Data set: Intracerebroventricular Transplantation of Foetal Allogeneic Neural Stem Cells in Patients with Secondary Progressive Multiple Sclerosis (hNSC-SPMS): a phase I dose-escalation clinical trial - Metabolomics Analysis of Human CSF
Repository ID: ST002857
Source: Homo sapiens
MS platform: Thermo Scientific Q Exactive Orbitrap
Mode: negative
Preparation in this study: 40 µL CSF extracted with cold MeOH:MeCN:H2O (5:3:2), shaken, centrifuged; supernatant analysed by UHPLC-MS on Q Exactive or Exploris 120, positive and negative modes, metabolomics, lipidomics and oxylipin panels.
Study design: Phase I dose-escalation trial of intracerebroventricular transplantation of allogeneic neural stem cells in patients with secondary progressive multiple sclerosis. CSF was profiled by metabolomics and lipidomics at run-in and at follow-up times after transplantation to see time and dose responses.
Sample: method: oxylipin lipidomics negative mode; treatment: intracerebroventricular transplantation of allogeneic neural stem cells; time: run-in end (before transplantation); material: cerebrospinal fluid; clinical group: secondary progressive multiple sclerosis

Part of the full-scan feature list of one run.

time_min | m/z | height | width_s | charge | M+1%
5.69 | 239.4441 | 4.6e4 | 4 | - | -
5.69 | 238.6732 | 4.6e4 | 2 | - | -
5.69 | 223.3747 | 4.6e4 | 4 | - | -
5.69 | 340.2034 | 3.9e4 | 4 | - | -
5.69 | 206.9962 | 3.3e4 | 2 | - | -
5.70 | 699.1863 | 1.8e5 | 3 | 1 | 63
5.70 | 313.6570 | 1.1e5 | 3 | - | -
5.70 | 378.2759 | 4.8e4 | 6 | - | -
5.70 | 227.0217 | 4.5e4 | 2 | - | -
5.70 | 238.6777 | 2.9e4 | 3 | - | -
5.70 | 656.9060 | 2.6e4 | 3 | - | -
5.70 | 222.6841 | 2.3e4 | 3 | - | -
5.70 | 499.3643 | 6.6e4 | 2 | - | -
5.70 | 422.1905 | 3.9e4 | 4 | - | -
5.71 | 745.1174 | 5.2e4 | 3 | - | -
5.71 | 746.1189 | 4.7e4 | 2 | - | -
5.71 | 747.1178 | 4.0e4 | 1 | - | -
5.71 | 162.8925 | 3.7e4 | 4 | - | -
5.71 | 432.0322 | 3.2e4 | 4 | - | -
5.71 | 299.2588 | 3.2e4 | 2 | - | -
5.71 | 379.2686 | 3.0e4 | 10 | - | -
5.71 | 530.1367 | 2.3e4 | 3 | - | -
5.71 | 312.4981 | 7.2e4 | 3 | - | -
5.73 | 475.1315 | 2.5e5 | 2 | 1 | 38
5.73 | 521.1369 | 1.2e5 | 2 | 1 | 47
5.73 | 613.0757 | 9.1e4 | 2 | 1 | 57
5.73 | 431.0328 | 8.4e4 | 8 | - | -
5.73 | 433.0291 | 2.1e4 | 4 | - | -
5.74 | 785.0542 | 7.4e4 | 2 | 1 | 50
5.74 | 751.0774 | 2.0e4 | 3 | - | -
5.74 | 659.0269 | 1.5e5 | 3 | 1 | 57
5.74 | 795.1477 | 1.0e5 | 2 | 1 | 66
5.75 | 669.1207 | 7.7e4 | 2 | - | -
5.76 | 597.0804 | 7.7e4 | 2 | 1 | 49
5.76 | 669.4591 | 2.8e4 | 2 | - | -
5.77 | 696.1466 | 2.1e5 | 3 | - | -
5.77 | 701.1661 | 2.0e5 | 3 | 1 | 62
5.77 | 733.0655 | 1.7e5 | 5 | 1 | 43
5.77 | 423.0093 | 1.6e5 | 2 | 1 | 21
5.77 | 539.0926 | 1.3e5 | 3 | 1 | 34
5.77 | 304.9643 | 1.2e5 | 2 | - | -
5.77 | 347.0112 | 1.1e5 | 3 | - | -
5.77 | 695.1658 | 1.0e5 | 3 | - | -
5.77 | 699.1477 | 1.0e5 | 3 | 1 | 54
5.77 | 698.1466 | 1.0e5 | 3 | - | -
5.77 | 589.0701 | 1.0e5 | 1 | 1 | 50
5.77 | 522.3208 | 9.8e4 | 2 | 1 | 50
5.77 | 771.1162 | 9.2e4 | 2 | 1 | 55
5.77 | 710.1656 | 8.2e4 | 3 | 1 | 63
5.77 | 703.1419 | 5.9e4 | 1 | 1 | 53
5.77 | 274.9717 | 4.8e4 | 2 | - | -
5.77 | 477.3431 | 4.7e4 | 2 | - | -
5.77 | 715.1811 | 4.6e4 | 3 | 1 | 59
5.77 | 571.1116 | 4.5e4 | 4 | - | -
5.77 | 739.1918 | 4.3e4 | 2 | - | -
5.77 | 389.0583 | 3.9e4 | 2 | - | -
5.77 | 393.0168 | 3.9e4 | 2 | - | -
5.77 | 232.9242 | 3.6e4 | 2 | - | -
5.77 | 524.3266 | 3.1e4 | 2 | - | -
5.77 | 680.1546 | 2.9e4 | 2 | - | -
5.77 | 687.1146 | 2.9e4 | 4 | - | -
5.77 | 713.1635 | 2.5e4 | 2 | - | -
5.77 | 317.0185 | 1.9e4 | 2 | - | -
5.77 | 350.9695 | 1.9e4 | 3 | - | -
5.77 | 465.0563 | 1.1e5 | 2 | 1 | 38
5.77 | 519.8386 | 8.7e4 | 2 | - | -
5.77 | 681.1514 | 8.1e4 | 3 | - | -
5.77 | 463.0955 | 4.8e4 | 2 | - | -
5.77 | 414.9973 | 3.8e4 | 3 | - | -
5.77 | 453.0368 | 3.0e4 | 2 | - | -
5.77 | 683.1486 | 2.7e4 | 3 | - | -
5.77 | 216.1236 | 2.1e4 | 4 | - | -
5.77 | 193.0611 | 2.0e4 | 2 | - | -
5.78 | 415.0921 | 3.5e4 | 2 | - | -
5.78 | 343.0525 | 3.3e4 | 4 | - | -
5.78 | 573.1090 | 3.0e4 | 3 | - | -
5.78 | 719.1494 | 2.3e5 | 2 | 1 | 58
5.78 | 242.0552 | 8.8e4 | 5 | - | -
5.78 | 774.2059 | 3.3e4 | 1 | - | -
5.78 | 773.2042 | 3.3e4 | 2 | - | -
5.79 | 224.0314 | 2.7e5 | 2 | - | -
5.79 | 240.0635 | 2.1e5 | 6 | - | -
5.79 | 697.1473 | 1.7e5 | 3 | - | -
5.79 | 165.2604 | 1.5e5 | 2 | - | -
5.79 | 164.8182 | 1.4e5 | 2 | - | -
5.79 | 756.1150 | 1.3e5 | 2 | 1 | 68
5.79 | 167.0191 | 7.8e4 | 3 | - | -
5.79 | 210.0657 | 7.8e4 | 4 | - | -
5.79 | 211.0457 | 7.2e4 | 2 | - | -
5.79 | 746.1671 | 6.4e4 | 1 | 1 | 51
5.79 | 712.1646 | 5.0e4 | 3 | - | -
5.79 | 538.1318 | 4.9e4 | 2 | - | -
5.79 | 169.0336 | 4.4e4 | 2 | - | -
5.79 | 150.9877 | 3.7e4 | 3 | - | -
5.79 | 222.6799 | 3.6e4 | 4 | - | -
5.79 | 239.4439 | 3.2e4 | 4 | - | -
5.79 | 223.3743 | 3.1e4 | 5 | - | -
5.79 | 118.9611 | 3.1e4 | 1 | - | -
5.79 | 541.0905 | 2.6e4 | 2 | - | -
5.79 | 754.1916 | 2.0e4 | 2 | - | -
5.80 | 734.0956 | 1.9e5 | 2 | 1 | 49
5.80 | 490.9968 | 1.5e5 | 4 | 1 | 35
5.80 | 676.0957 | 1.4e5 | 4 | - | -
5.80 | 755.1320 | 3.9e4 | 2 | - | -
5.81 | 255.2328 | 1.3e5 | 4 | - | -
5.81 | 447.0640 | 8.7e4 | 5 | 1 | 38
5.81 | 358.0139 | 2.0e4 | 1 | - | -
5.81 | 281.2486 | 4.6e4 | 1 | - | -
5.82 | 667.1414 | 1.2e5 | 2 | - | -
5.82 | 685.1517 | 1.1e5 | 2 | 1 | 57
5.82 | 668.1420 | 9.4e4 | 2 | - | -
5.82 | 723.1238 | 6.9e4 | 1 | - | -
5.82 | 721.1266 | 5.2e4 | 1 | 1 | 70
5.82 | 283.0858 | 5.0e4 | 6 | - | -
5.82 | 731.1212 | 4.3e4 | 1 | - | -
5.82 | 206.9963 | 3.4e4 | 4 | - | -
5.83 | 715.1259 | 2.5e5 | 2 | 1 | 54
5.83 | 625.1485 | 2.2e5 | 2 | 1 | 53
5.83 | 795.1669 | 1.2e5 | 2 | 1 | 54
5.83 | 797.1269 | 1.1e5 | 3 | 1 | 65
5.83 | 793.1691 | 1.0e5 | 2 | 1 | 77
5.83 | 761.1503 | 9.6e4 | 2 | - | -
5.83 | 762.1512 | 8.8e4 | 2 | 1 | 73
5.83 | 655.0660 | 7.0e4 | 3 | 1 | 67
5.83 | 581.1048 | 5.9e4 | 1 | - | -
5.83 | 677.0941 | 4.8e4 | 4 | - | -
5.83 | 227.0216 | 4.1e4 | 6 | - | -
5.83 | 159.0402 | 2.7e4 | 1 | - | -
5.84 | 579.0700 | 1.3e5 | 3 | 1 | 54
5.84 | 463.0591 | 4.0e4 | 2 | - | -
5.84 | 191.0568 | 1.9e4 | 2 | - | -
5.84 | 126.0184 | 2.4e4 | 51 | - | -
5.84 | 141.0294 | 2.1e4 | 6 | - | -
5.85 | 657.1583 | 1.7e5 | 20 | - | -
5.85 | 659.1578 | 2.4e4 | 13 | - | -
5.85 | 735.0629 | 3.2e4 | 2 | - | -
5.86 | 653.0862 | 2.0e5 | 5 | 1 | 49
5.87 | 658.1587 | 6.4e4 | 25 | - | -
5.87 | 159.0189 | 2.0e4 | 2 | - | -
5.87 | 228.0775 | 1.9e4 | 4 | - | -
5.88 | 779.1161 | 1.6e5 | 3 | 1 | 67
5.88 | 273.1358 | 1.9e4 | 1 | - | -
5.88 | 171.0302 | 3.4e4 | 5 | - | -
5.89 | 369.3008 | 3.7e4 | 3 | - | -
5.89 | 614.1317 | 2.6e4 | 2 | - | -
5.89 | 203.0567 | 2.1e4 | 3 | - | -
5.89 | 210.1129 | 2.1e4 | 3 | - | -
5.89 | 249.1242 | 2.1e4 | 5 | - | -
5.90 | 774.2065 | 3.4e4 | 2 | - | -
5.90 | 767.2080 | 3.2e4 | 2 | - | -
5.90 | 115.0136 | 2.8e4 | 57 | - | -
5.90 | 719.1494 | 1.9e5 | 4 | 1 | 62
5.90 | 568.0890 | 7.7e4 | 3 | - | -
5.90 | 752.1945 | 5.4e4 | 2 | 1 | 76
5.90 | 563.1293 | 5.1e4 | 2 | - | -
5.90 | 773.2060 | 4.1e4 | 4 | - | -
5.90 | 769.1882 | 2.5e4 | 1 | - | -
5.90 | 177.0409 | 1.9e4 | 6 | - | -
5.91 | 397.3320 | 2.9e4 | 3 | - | -
5.91 | 156.0193 | 1.9e4 | 4 | - | -
5.93 | 449.3123 | 3.2e4 | 6 | - | -
5.93 | 120.0078 | 2.0e4 | 3 | - | -
5.93 | 202.0728 | 2.4e4 | 3 | - | -
5.93 | 135.0663 | 2.1e4 | 4 | - | -
5.94 | 191.0567 | 2.4e4 | 19 | - | -
5.94 | 226.0729 | 2.1e4 | 6 | - | -
5.94 | 411.3480 | 1.9e4 | 2 | - | -
5.95 | 767.5319 | 4.7e4 | 2 | - | -
5.96 | 425.3636 | 4.0e4 | 2 | - | -
5.97 | 491.3592 | 6.6e4 | 5 | - | -
5.97 | 229.0728 | 2.1e4 | 6 | - | -
5.97 | 253.1194 | 2.0e4 | 4 | - | -
5.98 | 781.5474 | 5.2e4 | 2 | 1 | 52
5.98 | 326.1877 | 2.5e4 | 6 | - | -
5.98 | 117.0081 | 2.0e4 | 9 | - | -
5.98 | 141.0296 | 1.9e4 | 3 | - | -
5.99 | 795.5632 | 6.2e4 | 2 | - | -
5.99 | 159.0402 | 2.3e4 | 4 | - | -
5.99 | 769.5474 | 4.8e4 | 2 | - | -
5.99 | 473.3998 | 4.0e4 | 2 | - | -
5.99 | 497.0926 | 2.7e4 | 23 | - | -
5.99 | 112.0754 | 2.2e4 | 11 | - | -
6.00 | 267.1351 | 2.3e4 | 3 | - | -
6.00 | 202.1078 | 2.1e4 | 4 | - | -
6.00 | 240.0887 | 2.0e4 | 8 | - | -
6.00 | 176.0709 | 1.9e4 | 5 | - | -
6.01 | 219.0770 | 2.5e4 | 24 | - | -
6.01 | 150.0741 | 2.0e4 | 4 | - | -
6.01 | 128.0116 | 2.2e4 | 4 | - | -
6.01 | 225.0072 | 1.9e4 | 4 | - | -
6.02 | 224.1035 | 2.0e4 | 4 | - | -
6.04 | 198.0415 | 2.3e4 | 8 | - | -
6.04 | 172.0381 | 2.0e4 | 6 | - | -
6.04 | 184.0872 | 1.9e4 | 11 | - | -
6.04 | 153.0294 | 2.0e4 | 6 | - | -
6.05 | 465.3042 | 5.4e4 | 4 | - | -
6.05 | 202.0728 | 2.0e4 | 7 | - | -
6.05 | 174.0411 | 1.9e4 | 6 | - | -
6.05 | 189.0409 | 1.9e4 | 2 | - | -
6.06 | 225.0882 | 1.8e4 | 4 | - | -
6.07 | 208.0973 | 2.3e4 | 12 | - | -
6.08 | 267.1351 | 2.1e4 | 5 | - | -
6.08 | 141.0295 | 2.0e4 | 5 | - | -
6.08 | 234.0879 | 2.7e4 | 15 | - | -
6.09 | 122.0109 | 2.2e4 | 7 | - | -
6.09 | 201.0663 | 2.1e4 | 13 | - | -
6.10 | 159.0190 | 2.4e4 | 12 | - | -
6.10 | 226.0729 | 2.3e4 | 12 | - | -
6.10 | 214.0616 | 2.1e4 | 9 | - | -
6.10 | 447.0638 | 1.9e4 | 3 | - | -
6.11 | 248.1040 | 2.5e4 | 11 | - | -
6.11 | 189.0410 | 1.9e4 | 3 | - | -
6.12 | 253.1193 | 2.3e4 | 6 | - | -
6.12 | 256.1300 | 2.1e4 | 7 | - | -
6.13 | 142.0147 | 2.2e4 | 9 | - | -
6.13 | 108.0077 | 2.0e4 | 7 | - | -
6.14 | 186.0413 | 2.5e4 | 10 | - | -
6.14 | 240.0887 | 2.4e4 | 8 | - | -
6.14 | 146.0463 | 2.3e4 | 2 | - | -
6.14 | 114.0740 | 2.3e4 | 16 | - | -
6.14 | 171.0430 | 2.2e4 | 2 | - | -
6.14 | 215.0569 | 2.1e4 | 17 | - | -
6.14 | 176.0708 | 2.1e4 | 5 | - | -
6.15 | 160.0616 | 2.4e4 | 4 | - | -
6.16 | 120.0078 | 2.1e4 | 14 | - | -
6.16 | 156.0193 | 2.3e4 | 14 | - | -
6.16 | 209.0827 | 2.1e4 | 4 | - | -
6.16 | 157.0860 | 2.0e4 | 2 | - | -
6.17 | 227.1031 | 2.2e4 | 18 | - | -
6.18 | 511.2335 | 2.4e4 | 19 | - | -
6.18 | 214.1084 | 2.2e4 | 12 | - | -
6.18 | 214.0616 | 2.0e4 | 10 | - | -
6.18 | 160.0698 | 2.0e4 | 3 | - | -
6.18 | 196.0509 | 1.9e4 | 3 | - | -
6.19 | 463.2337 | 2.0e4 | 8 | - | -
6.20 | 128.0116 | 2.1e4 | 3 | - | -
6.20 | 258.1247 | 2.0e4 | 8 | - | -
6.20 | 163.0696 | 2.0e4 | 11 | - | -
6.21 | 155.0896 | 2.8e4 | 7 | - | -
6.21 | 233.0927 | 1.9e4 | 6 | - | -
6.21 | 511.1163 | 2.1e4 | 7 | - | -
6.21 | 225.0883 | 2.0e4 | 4 | - | -
6.22 | 618.4772 | 5.4e4 | 5 | - | -
6.23 | 213.1239 | 2.0e4 | 2 | - | -
6.23 | 190.0865 | 1.9e4 | 7 | - | -
6.24 | 224.0933 | 2.1e4 | 8 | - | -
6.25 | 148.0585 | 2.0e4 | 18 | - | -
6.26 | 174.0411 | 2.5e4 | 11 | - | -
6.27 | 210.0661 | 3.0e4 | 44 | - | -
6.27 | 226.0981 | 2.1e4 | 15 | - | -
6.27 | 161.0538 | 1.9e4 | 4 | - | -
6.27 | 256.1301 | 2.1e4 | 10 | - | -
6.28 | 159.0401 | 2.8e4 | 5 | - | -
6.28 | 263.1402 | 2.4e4 | 8 | - | -
6.28 | 117.0081 | 2.2e4 | 11 | - | -
6.28 | 267.1352 | 2.2e4 | 6 | - | -
6.29 | 209.0827 | 2.7e4 | 5 | - | -
6.29 | 253.1193 | 2.5e4 | 14 | - | -
6.29 | 159.0190 | 2.7e4 | 13 | - | -
6.29 | 287.1514 | 2.1e4 | 3 | - | -
6.29 | 278.1510 | 1.9e4 | 4 | - | -
6.31 | 215.0569 | 1.9e4 | 3 | - | -
6.31 | 257.1043 | 2.3e4 | 31 | - | -
6.33 | 170.1177 | 2.8e4 | 50 | - | -
6.33 | 202.0728 | 2.5e4 | 8 | - | -
6.33 | 208.0973 | 2.4e4 | 47 | - | -
6.33 | 171.0430 | 1.9e4 | 9 | - | -
6.34 | 225.1603 | 2.6e4 | 5 | - | -
6.34 | 463.2339 | 2.2e4 | 4 | - | -
6.34 | 242.0551 | 2.1e4 | 3 | - | -
6.34 | 136.0756 | 2.0e4 | 4 | - | -
6.35 | 142.0147 | 2.1e4 | 6 | - | -
6.37 | 122.0109 | 2.2e4 | 19 | - | -
6.37 | 160.0615 | 2.2e4 | 6 | - | -
6.37 | 224.1035 | 2.1e4 | 20 | - | -
6.37 | 233.0927 | 1.9e4 | 4 | - | -
6.38 | 163.0696 | 2.1e4 | 2 | - | -
6.39 | 233.1292 | 2.2e4 | 13 | - | -
6.39 | 145.0585 | 2.1e4 | 17 | - | -
6.39 | 497.0924 | 1.9e4 | 2 | - | -
6.40 | 267.1352 | 2.4e4 | 6 | - | -
6.40 | 226.0981 | 2.1e4 | 8 | - | -
6.41 | 220.0723 | 2.8e4 | 35 | - | -
6.41 | 228.0775 | 2.4e4 | 37 | - | -
6.41 | 169.0394 | 2.0e4 | 2 | - | -
6.41 | 166.0693 | 1.9e4 | 3 | - | -
6.42 | 272.1506 | 2.5e4 | 11 | - | -
6.42 | 209.0826 | 2.1e4 | 10 | - | -
6.42 | 114.0741 | 2.1e4 | 3 | - | -
6.42 | 214.1084 | 1.9e4 | 6 | - | -
6.43 | 160.0699 | 2.5e4 | 19 | - | -
6.43 | 108.0077 | 2.3e4 | 13 | - | -
6.43 | 214.0616 | 2.2e4 | 2 | - | -
6.44 | 294.1460 | 2.9e4 | 44 | - | -
6.44 | 511.1161 | 1.9e4 | 3 | - | -
6.45 | 160.0616 | 2.3e4 | 8 | - | -
6.45 | 120.0078 | 1.9e4 | 3 | - | -
6.45 | 219.0771 | 2.2e4 | 10 | - | -
6.45 | 252.1352 | 1.8e4 | 8 | - | -
6.46 | 169.0146 | 2.0e4 | 4 | - | -
6.47 | 189.0410 | 2.3e4 | 8 | - | -
6.47 | 447.0823 | 2.0e4 | 8 | - | -
6.47 | 265.1478 | 1.9e4 | 3 | - | -
6.47 | 196.0510 | 2.5e4 | 21 | - | -
6.48 | 168.0194 | 2.4e4 | 45 | - | -
6.48 | 128.0116 | 2.2e4 | 13 | - | -
6.48 | 256.1301 | 2.1e4 | 3 | - | -
6.49 | 119.0431 | 2.2e4 | 13 | - | -
6.49 | 224.1035 | 2.2e4 | 4 | - | -
6.49 | 162.0188 | 1.9e4 | 2 | - | -
6.49 | 132.0321 | 2.2e4 | 12 | - | -
6.49 | 215.0570 | 2.2e4 | 7 | - | -
6.50 | 511.2336 | 2.4e4 | 13 | - | -
6.50 | 233.1292 | 2.2e4 | 19 | - | -
6.50 | 163.0697 | 2.4e4 | 3 | - | -
6.51 | 176.0709 | 2.6e4 | 31 | - | -
6.52 | 242.0551 | 2.5e4 | 9 | - | -
6.53 | 186.0414 | 2.3e4 | 22 | - | -
6.53 | 235.1448 | 2.2e4 | 11 | - | -
6.53 | 172.0382 | 2.5e4 | 20 | - | -
6.54 | 196.0720 | 2.4e4 | 51 | - | -
6.54 | 226.1193 | 2.4e4 | 42 | - | -
6.54 | 226.0982 | 2.4e4 | 6 | - | -
6.55 | 248.1040 | 2.4e4 | 23 | - | -
6.55 | 174.0412 | 2.1e4 | 14 | - | -
6.55 | 114.0740 | 2.1e4 | 2 | - | -
6.55 | 113.0230 | 1.8e4 | 2 | - | -
6.56 | 225.1604 | 2.4e4 | 13 | - | -
6.56 | 190.0865 | 2.1e4 | 5 | - | -
6.56 | 213.1240 | 2.1e4 | 9 | - | -
6.56 | 234.0880 | 2.5e4 | 38 | - | -
6.58 | 129.0320 | 6.6e4 | 54 | - | -
6.58 | 272.1506 | 2.4e4 | 13 | - | -
6.58 | 119.0431 | 2.3e4 | 2 | - | -
6.58 | 189.0852 | 2.2e4 | 12 | - | -
6.58 | 117.0081 | 2.1e4 | 23 | - | -
6.58 | 224.0933 | 2.0e4 | 4 | - | -
6.58 | 220.0722 | 2.6e4 | 7 | - | -
6.58 | 159.0403 | 2.6e4 | 4 | - | -
6.58 | 263.1402 | 2.1e4 | 6 | - | -
6.58 | 191.0567 | 2.0e4 | 4 | - | -
6.59 | 112.0754 | 2.7e4 | 32 | - | -
6.59 | 256.1301 | 2.3e4 | 11 | - | -
6.60 | 265.1557 | 2.9e4 | 54 | - | -
6.60 | 266.1511 | 2.1e4 | 4 | - | -
6.60 | 258.1355 | 1.9e4 | 3 | - | -
6.61 | 278.1511 | 2.2e4 | 4 | - | -
6.61 | 145.0585 | 2.0e4 | 9 | - | -
6.61 | 242.0551 | 2.0e4 | 2 | - | -
6.62 | 120.0078 | 2.4e4 | 7 | - | -
6.62 | 222.0781 | 2.2e4 | 7 | - | -
6.62 | 242.0933 | 2.2e4 | 4 | - | -
6.62 | 161.0540 | 2.1e4 | 2 | - | -
6.62 | 411.1580 | 2.0e4 | 5 | - | -
6.63 | 142.0147 | 2.3e4 | 5 | - | -
6.63 | 326.1880 | 2.1e4 | 7 | - | -
6.64 | 201.1027 | 2.2e4 | 12 | - | -
6.64 | 162.0187 | 2.0e4 | 5 | - | -
6.64 | 193.0514 | 1.9e4 | 4 | - | -
6.64 | 174.0412 | 2.8e4 | 9 | - | -
6.64 | 186.0301 | 2.3e4 | 6 | - | -
6.64 | 132.0321 | 2.2e4 | 5 | - | -
6.64 | 189.0410 | 2.1e4 | 3 | - | -
6.65 | 119.0431 | 2.2e4 | 6 | - | -
6.65 | 245.9835 | 2.2e4 | 14 | - | -
6.65 | 166.0692 | 2.1e4 | 6 | - | -
6.66 | 225.0883 | 2.2e4 | 6 | - | -
6.66 | 209.0826 | 2.3e4 | 8 | - | -
6.66 | 287.1513 | 2.1e4 | 6 | - | -
6.67 | 179.0356 | 1.9e4 | 2 | - | -
6.68 | 224.1286 | 2.7e4 | 47 | - | -
6.68 | 172.0382 | 2.4e4 | 10 | - | -
6.68 | 202.0729 | 2.3e4 | 10 | - | -
6.68 | 215.0569 | 2.1e4 | 6 | - | -
6.68 | 231.1135 | 2.0e4 | 3 | - | -
6.69 | 169.0395 | 2.2e4 | 7 | - | -
6.70 | 263.1402 | 2.1e4 | 5 | - | -
6.70 | 142.0147 | 2.1e4 | 3 | - | -
6.71 | 223.0729 | 2.2e4 | 10 | - | -
6.71 | 108.0077 | 1.9e4 | 2 | - | -
6.72 | 202.1079 | 2.4e4 | 2 | - | -
6.72 | 225.1604 | 2.2e4 | 12 | - | -
6.72 | 196.0510 | 2.2e4 | 8 | - | -
6.72 | 278.1510 | 2.1e4 | 5 | - | -
6.72 | 193.0724 | 1.9e4 | 2 | - | -
6.73 | 214.0617 | 2.4e4 | 29 | - | -
6.73 | 150.0118 | 2.2e4 | 5 | - | -
6.73 | 160.0387 | 2.1e4 | 3 | - | -
6.73 | 189.0410 | 1.9e4 | 7 | - | -
6.74 | 228.0775 | 2.4e4 | 4 | - | -
6.74 | 169.0147 | 1.9e4 | 2 | - | -
6.74 | 316.0749 | 2.1e4 | 8 | - | -
6.75 | 171.0431 | 2.3e4 | 5 | - | -
6.76 | 134.0110 | 2.8e4 | 55 | - | -
6.76 | 119.0431 | 2.2e4 | 9 | - | -
6.76 | 114.0740 | 2.1e4 | 4 | - | -
6.76 | 187.9411 | 2.7e4 | 35 | - | -
6.76 | 231.1135 | 2.4e4 | 2 | - | -
6.76 | 258.1247 | 2.2e4 | 6 | - | -
6.76 | 148.0585 | 2.2e4 | 4 | - | -
